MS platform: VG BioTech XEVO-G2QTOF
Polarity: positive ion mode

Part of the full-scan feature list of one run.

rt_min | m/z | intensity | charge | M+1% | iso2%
7.83 | 281.247 | 2.6e2 | - | - | -
7.83 | 153.125 | 1.8e2 | - | - | -
7.84 | 142.125 | 2.1e2 | - | - | -
7.84 | 186.980 | 2.2e2 | - | - | -
7.84 | 223.987 | 1.9e2 | - | - | -
7.84 | 224.168 | 1.7e2 | - | - | -
7.84 | 190.958 | 1.3e2 | - | - | -
7.84 | 251.198 | 1.2e2 | - | - | -
7.85 | 111.518 | 1.8e2 | - | - | -
7.85 | 161.135 | 1.5e2 | - | - | -
7.85 | 279.234 | 1.5e2 | - | - | -
7.86 | 171.149 | 1.6e2 | - | - | -
7.86 | 188.960 | 1.3e2 | - | - | -
7.86 | 297.243 | 1.2e2 | - | - | -
7.86 | 128.949 | 1.7e2 | - | - | -
7.86 | 130.965 | 1.6e2 | - | - | -
7.86 | 169.976 | 2.2e2 | - | - | -
7.89 | 110.020 | 3.6e2 | - | - | -
7.89 | 113.018 | 2.6e2 | - | - | -
7.89 | 90.505 | 3.8e2 | - | - | -
7.90 | 251.202 | 2.6e2 | - | - | -
7.90 | 213.184 | 2.4e2 | - | - | -
7.90 | 295.229 | 2.0e2 | - | - | -
7.90 | 153.125 | 1.9e2 | - | - | -
7.90 | 188.954 | 1.6e2 | - | - | -
7.90 | 131.533 | 1.2e2 | - | - | -
7.91 | 147.930 | 2.4e2 | - | - | -
7.91 | 91.503 | 2.1e2 | - | - | -
7.91 | 141.983 | 1.9e2 | - | - | -
7.91 | 130.051 | 1.6e2 | - | - | -
7.91 | 111.521 | 2.9e2 | - | - | -
7.91 | 185.153 | 1.5e2 | - | - | -
7.91 | 307.168 | 1.3e2 | - | - | -
7.91 | 199.166 | 1.3e2 | - | - | -
7.92 | 251.198 | 2.0e2 | - | - | -
7.92 | 128.108 | 1.3e2 | - | - | -
7.92 | 140.993 | 1.3e2 | - | - | -
7.92 | 163.042 | 1.2e2 | - | - | -
7.92 | 112.521 | 2.4e2 | - | - | -
7.92 | 149.930 | 1.7e2 | - | - | -
7.92 | 199.174 | 1.2e2 | - | - | -
7.93 | 275.626 | 1.6e2 | - | - | -
7.93 | 91.505 | 1.4e2 | - | - | -
7.93 | 128.953 | 1.3e2 | - | - | -
7.94 | 125.095 | 3.3e2 | - | - | -
7.94 | 510.223 | 2.4e2 | - | - | -
7.94 | 275.605 | 2.3e2 | - | - | -
7.94 | 195.994 | 1.4e2 | - | - | -
7.96 | 296.118 | 3.8e2 | - | - | -
7.96 | 986.609 | 2.7e2 | - | - | -
7.96 | 296.626 | 1.3e2 | - | - | -
7.96 | 123.080 | 3.0e2 | - | - | -
7.96 | 268.180 | 2.9e2 | - | - | -
7.96 | 942.512 | 1.8e2 | - | - | -
7.96 | 213.184 | 1.4e2 | - | - | -
7.97 | 435.251 | 2.3e2 | - | - | -
7.97 | 190.957 | 1.9e2 | - | - | -
7.97 | 979.530 | 1.3e2 | - | - | -
7.97 | 171.151 | 1.2e2 | - | - | -
7.98 | 502.313 | 1.6e2 | - | - | -
7.98 | 94.044 | 1.5e2 | - | - | -
7.98 | 987.584 | 1.5e2 | - | - | -
7.99 | 227.198 | 1.5e2 | - | - | -
8.00 | 224.170 | 1.8e2 | - | - | -
8.00 | 186.984 | 1.5e2 | - | - | -
8.00 | 293.206 | 1.4e2 | - | - | -
8.00 | 223.982 | 1.2e2 | - | - | -
8.00 | 213.186 | 2.0e2 | - | - | -
8.01 | 112.518 | 2.4e2 | - | - | -
8.01 | 110.022 | 2.3e2 | - | - | -
8.01 | 188.959 | 2.2e2 | - | - | -
8.01 | 199.170 | 1.6e2 | - | - | -
8.01 | 186.955 | 1.5e2 | - | - | -
8.01 | 141.957 | 1.8e2 | - | - | -
8.01 | 251.197 | 1.8e2 | - | - | -
8.01 | 454.260 | 1.4e2 | - | - | -
8.01 | 293.211 | 1.2e2 | - | - | -
8.01 | 279.233 | 1.5e2 | - | - | -
8.02 | 140.995 | 1.8e2 | - | - | -
8.02 | 281.255 | 1.8e2 | - | - | -
8.05 | 249.183 | 3.5e2 | - | - | -
8.05 | 223.990 | 2.6e2 | - | - | -
8.05 | 165.983 | 1.4e2 | - | - | -
8.05 | 195.991 | 1.4e2 | - | - | -
8.05 | 297.244 | 1.5e2 | - | - | -
8.05 | 253.214 | 1.3e2 | - | - | -
8.06 | 295.227 | 2.3e2 | - | - | -
8.06 | 148.062 | 1.3e2 | - | - | -
8.06 | 156.990 | 1.6e2 | - | - | -
8.07 | 147.931 | 1.4e2 | - | - | -
8.07 | 281.249 | 4.1e2 | - | - | -
8.07 | 251.200 | 2.2e2 | - | - | -
8.07 | 195.997 | 1.9e2 | - | - | -
8.07 | 225.187 | 1.4e2 | - | - | -
8.08 | 129.127 | 2.3e2 | - | - | -
8.08 | 169.977 | 1.6e2 | - | - | -
8.08 | 293.216 | 1.5e2 | - | - | -
8.08 | 90.505 | 3.6e2 | - | - | -
8.08 | 223.993 | 2.0e2 | - | - | -
8.08 | 213.182 | 1.4e2 | - | - | -
